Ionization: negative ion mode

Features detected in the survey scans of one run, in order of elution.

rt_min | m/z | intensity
5.71 | 595.088 | 6.0e1
5.71 | 1441.631 | 5.8e1
5.71 | 617.082 | 4.3e1
5.71 | 688.208 | 3.5e1
5.71 | 1194.446 | 3.2e1
5.73 | 803.143 | 5.9e1
5.73 | 769.150 | 5.4e1
5.77 | 733.184 | 5.6e1
5.78 | 761.306 | 6.0e1
5.78 | 621.347 | 4.9e1
5.82 | 558.117 | 5.0e1
5.82 | 550.107 | 4.5e1
5.82 | 1087.425 | 2.5e1
5.83 | 1085.438 | 2.5e1
5.85 | 301.118 | 3.5e1
5.85 | 523.352 | 3.3e1
5.85 | 577.318 | 3.0e1
5.85 | 115.920 | 1.9e1
5.87 | 427.166 | 4.7e1
5.87 | 401.125 | 4.5e1
5.87 | 146.899 | 2.9e1
5.88 | 539.194 | 4.6e1
5.88 | 810.311 | 2.2e1
5.90 | 1323.516 | 5.7e1
5.90 | 156.894 | 4.3e1
5.90 | 1277.499 | 2.4e1
5.90 | 704.188 | 2.2e1
5.92 | 826.305 | 2.6e1
5.94 | 651.253 | 4.5e1
5.94 | 1201.433 | 4.1e1
5.94 | 790.142 | 3.9e1
5.95 | 819.098 | 6.0e1
5.95 | 1175.453 | 5.2e1
5.95 | 774.146 | 4.9e1
5.95 | 1245.473 | 4.8e1
5.95 | 793.315 | 4.6e1
5.95 | 565.339 | 4.2e1
5.97 | 747.173 | 5.9e1
5.97 | 585.233 | 5.2e1
5.97 | 1285.505 | 5.1e1
